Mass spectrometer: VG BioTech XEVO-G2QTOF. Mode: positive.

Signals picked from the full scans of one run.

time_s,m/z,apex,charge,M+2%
306,395.335,5.7e2,-,-
306,727.381,6.3e2,-,-
306,469.261,7.6e2,-,-
306,423.277,9.5e2,-,-
306,574.283,1.1e3,1,-
307,201.164,1.2e3,-,-
307,195.138,6.7e2,-,-
307,576.294,5.4e2,-,-
307,255.210,6.2e2,-,-
307,453.260,5.6e2,-,-
307,590.278,1.4e3,1,-
307,158.961,8.0e2,-,-
308,405.282,5.8e2,-,-
308,451.249,5.5e2,-,-
308,805.326,7.2e2,-,-
308,219.174,8.7e2,-,-
308,231.048,5.7e2,-,-
308,421.276,1.1e3,-,-
308,255.208,9.5e2,-,-
308,590.292,6.4e2,1,-
308,590.271,7.3e2,-,-
308,365.144,9.6e2,-,-
308,453.251,5.7e2,-,-
309,424.293,9.7e2,-,-
309,1069.337,8.4e2,-,-
309,407.297,6.0e2,-,-
309,691.372,5.8e2,-,-
309,800.399,5.4e2,1,-
309,425.308,1.3e3,1,-
309,255.211,9.6e2,-,-
309,442.301,8.9e2,-,-
309,187.098,6.0e2,-,-
309,425.304,1.6e3,-,-
309,549.221,7.5e2,-,-
309,458.304,8.0e2,-,-
309,705.352,1.0e3,1,19
309,405.276,9.9e2,1,-
309,458.299,9.1e2,-,-
309,1070.063,6.3e2,-,-
309,1069.823,1.1e3,-,-
309,421.272,1.0e3,-,-
309,551.236,5.9e2,-,-
309,1069.580,1.2e3,-,-
310,1069.833,9.4e2,-,-
310,765.364,5.7e2,-,-
310,855.855,7.2e2,-,-
310,517.318,8.3e2,1,-
310,1069.568,1.4e3,2,-
310,111.020,7.4e2,-,-
310,1069.582,9.4e2,-,-
310,549.213,8.5e2,-,-
311,1365.746,7.2e2,-,-
311,405.261,6.0e2,-,-
311,1069.348,5.9e2,-,-
311,576.302,6.8e2,1,-
311,1041.553,8.1e2,-,-
311,201.162,7.6e2,-,-
311,405.267,9.7e2,-,-
311,149.132,1.4e3,1,-
311,1366.055,8.2e2,-,-
311,549.220,9.5e2,-,-
311,723.361,7.7e2,1,-
311,541.205,7.1e2,-,-
311,1388.062,6.8e2,-,-
311,592.298,9.0e2,-,-
311,219.175,6.9e2,-,-
311,535.236,6.5e2,-,-
312,1041.293,8.2e2,2,-
312,441.306,7.0e2,-,-
312,586.237,6.7e2,-,-
312,1041.553,1.1e3,1,-
312,423.291,6.8e2,-,-
312,585.239,2.0e3,1,-
312,423.275,1.1e3,1,-
312,567.230,9.5e2,-,-
312,1025.038,6.3e2,-,-
312,1174.611,7.0e2,-,-
313,449.233,1.4e3,-,-
314,485.253,1.0e3,-,-
314,467.243,1.2e3,-,-
314,883.680,9.4e2,-,-
314,884.277,7.9e2,-,-
314,1105.604,1.2e3,-,-
314,464.252,1.1e3,-,-
314,883.879,1.1e3,-,-
314,365.142,6.4e2,-,-
314,405.259,5.6e2,-,-
314,485.180,1.1e3,-,-
314,1175.606,7.8e2,-,-
314,1364.069,7.7e2,-,-
314,1365.405,1.6e3,-,-
314,467.236,9.6e2,1,-
314,107.085,7.6e2,-,-
314,1175.350,7.1e2,2,-
314,586.243,5.4e2,-,-
314,135.116,1.4e3,-,-
314,884.083,8.9e2,-,-
314,1214.054,6.8e2,2,-
314,1115.580,6.1e2,-,-
314,1210.518,5.4e2,-,-
314,1175.369,6.1e2,-,-
314,1213.571,5.9e2,1,-
314,425.194,5.8e2,-,-
315,1216.599,1.8e3,-,-
315,1365.371,8.0e2,-,-
315,1364.043,7.8e2,-,-
315,1212.523,7.2e2,-,-
315,433.240,6.4e2,-,-
315,423.277,6.0e2,-,-
315,1256.671,5.4e2,-,-
315,404.190,1.5e3,-,-
315,609.793,9.0e2,-,-
315,449.230,6.7e2,-,-
315,1214.038,6.5e2,-,-
315,1256.427,6.1e2,-,-
315,1206.041,5.8e2,-,-
315,1213.545,1.2e3,1,-
315,883.868,7.5e2,-,-
315,277.631,7.0e2,-,-
315,1204.042,1.4e3,2,-
315,1023.796,1.2e3,-,-
315,284.171,8.4e2,-,-
315,1114.550,1.7e3,1,-
315,568.234,9.7e2,-,-
315,470.255,7.8e2,-,-
315,284.175,7.5e2,-,-
315,425.206,7.3e2,-,-
315,1105.326,5.8e2,-,-
315,1212.552,1.3e3,2,-
315,1193.519,1.0e3,-,-
315,464.245,7.0e2,-,-
315,1023.558,6.6e2,-,-
315,487.269,2.0e3,-,-
315,549.231,6.6e2,-,-
316,1212.036,9.8e2,-,-
316,433.234,8.0e2,-,-
316,550.333,5.7e2,-,-
316,1208.495,1.3e3,-,-
316,908.402,9.0e2,1,-
316,531.199,6.9e2,1,-
316,1129.557,6.0e2,1,-
316,1094.552,5.7e2,-,-
316,1192.516,1.7e3,-,-
316,1089.504,8.5e2,-,-
316,452.247,8.0e2,-,-
316,488.270,7.3e2,-,-
316,908.413,6.7e2,-,-
316,1071.504,6.3e2,-,-
316,423.256,5.6e2,-,-
316,1209.020,7.7e2,1,-
316,908.902,7.2e2,-,-
316,1202.492,9.7e2,-,-
316,119.085,5.8e2,-,-
316,1090.519,5.8e2,-,-
316,568.220,1.1e3,-,-
316,1186.476,1.0e3,-,-
316,1190.514,6.8e2,1,-
316,543.228,5.5e2,-,-
316,1169.464,5.4e2,-,-
317,381.141,1.2e3,-,-
317,1128.551,9.7e2,-,-
317,1104.840,9.4e2,-,-
317,1055.497,5.9e2,-,-
317,1186.441,5.8e2,-,-
317,423.285,5.4e2,-,-
317,1105.502,1.9e3,-,-
317,265.159,1.6e3,-,-
317,344.151,1.4e3,-,-
317,1051.490,5.9e2,-,-
317,1053.490,9.6e2,-,-
317,1105.531,9.2e2,-,-
317,531.204,8.9e2,-,-
317,449.227,8.4e2,-,-
317,433.236,1.4e3,1,-
317,1208.538,1.2e3,-,-
317,201.164,9.1e2,-,-
317,1072.338,6.4e2,-,-
317,143.106,5.6e2,-,-
317,1106.505,1.0e3,-,-
317,1187.488,5.7e2,-,-
317,1072.087,5.6e2,-,-
317,549.214,1.2e3,-,-
317,1103.479,7.7e2,-,-
317,796.348,6.4e2,-,-
317,1087.493,8.1e2,-,-
317,1121.501,1.4e3,-,-
317,1167.433,6.3e2,1,-
318,1185.461,1.9e3,-,-
318,415.227,1.2e3,1,-
318,503.263,1.2e3,-,-
318,449.230,1.2e3,-,-
318,1052.475,8.8e2,-,-
318,423.267,6.3e2,-,-
318,1204.455,5.8e2,-,-
318,445.321,5.6e2,-,-
318,351.252,5.6e2,-,-
318,381.135,7.8e2,-,-
318,1086.486,7.7e2,1,62
318,566.214,1.2e3,-,-
318,1166.444,7.0e2,1,50
